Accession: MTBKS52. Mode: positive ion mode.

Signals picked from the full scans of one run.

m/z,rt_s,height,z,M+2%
115.971,1076,3.2e1,-,-
589.650,1077,5.1e0,-,-
325.838,1077,5.1e0,-,-
132.967,1077,4.1e0,-,-
144.986,1077,2.7e1,-,-
254.913,1077,2.2e1,-,-
361.795,1077,1.2e1,-,-
421.783,1077,1.2e1,-,-
224.993,1077,5.9e0,-,-
218.864,1078,1.1e1,-,-
130.012,1078,1.1e1,-,-
108.965,1078,8.9e0,-,-
127.458,1078,2.2e1,-,-
597.636,1078,1.7e1,-,-
148.971,1078,1.2e1,-,-
146.978,1079,2.7e1,-,-
109.022,1079,1.8e1,-,-
334.788,1079,1.3e1,-,-
129.954,1079,1.6e1,-,-
204.967,1079,1.0e1,-,-
263.877,1080,3.3e1,-,-
145.935,1080,3.2e1,-,-
271.907,1080,2.2e1,-,-
496.792,1080,4.1e0,-,-
262.868,1080,2.6e1,-,-
155.979,1080,1.9e1,-,-
136.464,1080,1.3e1,-,-
138.990,1080,1.2e1,-,-
122.966,1080,9.1e0,-,-
256.897,1081,3.2e1,-,-
244.871,1081,3.0e1,-,-
318.796,1081,2.5e1,-,-
410.788,1081,1.6e1,-,-
225.888,1081,6.1e0,-,-
178.988,1081,3.0e0,-,-
124.962,1082,1.1e1,-,-
185.989,1082,1.1e1,-,-
112.526,1082,6.1e0,-,-
110.959,1082,4.1e0,-,-
276.907,1082,2.7e1,-,-
285.900,1082,1.8e1,-,-
597.649,1082,1.5e1,-,-
213.888,1082,1.2e1,-,-
183.987,1083,1.9e1,-,-
361.802,1083,1.9e1,-,-
100.018,1083,1.0e1,-,-
131.972,1084,2.4e1,-,-
291.864,1084,1.1e1,-,-
102.017,1084,5.6e0,-,-
206.435,1084,5.1e0,-,-
180.995,1084,1.1e1,-,-
136.460,1084,1.0e1,-,-
482.736,1084,7.1e0,-,-
113.015,1084,5.2e0,-,-
100.970,1084,4.1e0,-,-
145.939,1085,3.6e1,-,-
138.968,1085,6.1e0,-,-
247.869,1085,2.1e1,-,-
110.523,1085,2.0e1,-,-
117.934,1085,1.7e1,-,-
508.724,1085,6.1e0,-,-
244.381,1085,4.1e0,-,-
206.433,1086,8.1e0,-,-
318.797,1087,3.3e1,-,-
169.980,1087,1.6e1,-,-
225.903,1087,7.1e0,-,-
282.854,1087,6.5e0,-,-
332.812,1087,6.1e0,-,-
114.716,1087,5.1e0,-,-
511.711,1087,5.1e0,-,-
538.709,1087,5.1e0,-,-
149.954,1088,2.0e1,-,-
464.748,1088,7.1e0,-,-
112.962,1088,3.0e1,-,-
509.729,1088,2.7e1,-,-
184.982,1088,2.4e1,-,-
117.966,1088,1.2e1,-,-
310.855,1088,7.1e0,-,-
289.898,1088,5.7e0,-,-
153.001,1089,6.6e0,-,-
288.909,1089,1.0e1,-,-
234.954,1089,9.1e0,-,-
160.962,1089,7.1e0,-,-
113.020,1089,5.4e0,-,-
141.838,1089,4.1e0,-,-
263.872,1090,3.7e1,-,-
124.967,1090,9.2e0,-,-
131.938,1090,8.1e0,-,-
115.971,1090,3.3e1,-,-
126.973,1090,1.8e1,-,-
141.002,1090,1.5e1,-,-
103.955,1090,6.1e0,-,-
100.929,1091,6.1e0,-,-
303.884,1091,2.9e1,-,-
171.994,1092,1.8e1,-,-
105.966,1092,6.1e0,-,-
305.907,1092,1.7e1,-,-
201.009,1092,1.4e1,-,-
135.946,1093,6.1e0,-,-
237.867,1093,3.0e0,-,-
165.985,1093,5.1e0,-,-
110.518,1094,6.1e0,-,-
127.463,1094,3.4e0,-,-
215.860,1094,3.0e0,-,-
142.606,1094,2.0e0,-,-
301.898,1095,5.1e0,-,-
140.961,1096,1.4e1,-,-
144.978,1096,1.2e1,-,-
127.456,1096,9.2e0,-,-
285.896,1096,9.1e0,-,-
109.020,1096,2.0e0,-,-
420.799,1097,8.1e0,-,-
201.869,1097,3.0e0,-,-
562.670,1097,2.0e0,-,-
600.656,1097,2.0e0,-,-
651.651,1097,2.0e0,-,-
217.861,1098,1.4e1,-,-
108.971,1098,7.3e0,-,-
146.978,1098,6.0e0,-,-
142.829,1098,4.1e0,-,-
104.953,1098,2.0e0,-,-
453.791,1098,2.4e1,-,-
336.863,1098,8.1e0,-,-
160.974,1098,7.1e0,-,-
576.644,1098,2.0e0,-,-
247.869,1099,7.7e0,-,-
155.997,1099,6.1e0,-,-
471.789,1099,6.1e0,-,-
318.800,1099,1.7e1,-,-
135.946,1099,1.2e1,-,-
130.010,1100,5.1e0,-,-
137.969,1100,7.1e0,-,-
482.708,1100,4.1e0,-,-
408.795,1101,3.2e1,-,-
100.509,1101,1.1e1,-,-
110.969,1101,4.1e0,-,-
129.030,1101,3.0e0,-,-
121.959,1101,3.0e0,-,-
204.980,1101,2.0e0,-,-
143.963,1102,3.8e1,-,-
112.963,1102,1.7e1,-,-
241.894,1102,1.5e1,-,-
415.780,1102,2.0e0,-,-
100.934,1102,8.8e0,-,-
114.972,1103,3.6e1,-,-
124.959,1103,3.1e0,-,-
597.664,1103,3.0e0,-,-
250.878,1103,3.0e0,-,-
130.004,1103,3.0e0,-,-
193.925,1104,1.2e1,-,-
102.017,1104,4.1e0,-,-
308.857,1104,4.1e0,-,-
159.969,1104,3.3e1,-,-
145.931,1104,3.0e1,-,-
338.855,1104,7.1e0,-,-
118.946,1105,2.6e1,-,-
101.967,1105,4.1e0,-,-
127.462,1105,2.0e0,-,-
204.970,1106,2.0e0,-,-
141.895,1106,3.2e0,-,-
287.895,1107,1.7e1,-,-
412.748,1107,4.1e0,-,-
112.959,1108,1.5e1,-,-
126.972,1108,7.1e0,-,-
102.013,1108,5.1e0,-,-
263.868,1108,2.0e1,-,-
156.966,1108,1.0e1,-,-
234.941,1108,6.1e0,-,-
114.970,1109,3.1e1,-,-
304.904,1110,1.0e1,-,-
107.953,1110,1.2e1,-,-
159.973,1111,3.1e1,-,-
100.929,1111,6.8e0,-,-
111.972,1112,1.4e1,-,-
183.990,1112,5.1e0,-,-
184.978,1112,7.4e0,-,-
126.951,1112,6.1e0,-,-
125.964,1112,5.1e0,-,-
100.512,1113,6.1e0,-,-
116.953,1113,4.3e0,-,-
117.936,1113,2.7e1,-,-
287.894,1113,1.4e1,-,-
303.894,1114,9.8e0,-,-
103.955,1114,6.1e0,-,-
111.021,1114,6.1e0,-,-
159.973,1115,2.8e1,-,-
141.006,1115,9.1e0,-,-
145.934,1115,3.3e1,-,-
453.801,1115,9.1e0,-,-
236.957,1117,6.1e0,-,-
147.956,1117,3.1e0,-,-
146.942,1118,1.3e1,-,-
509.749,1118,3.0e0,-,-
186.960,1119,3.4e1,-,-
261.875,1119,4.1e0,-,-
235.876,1119,1.0e1,-,-
147.953,1119,6.1e0,-,-
101.964,1120,5.1e0,-,-
143.962,1120,3.8e1,-,-
182.974,1120,1.6e1,-,-
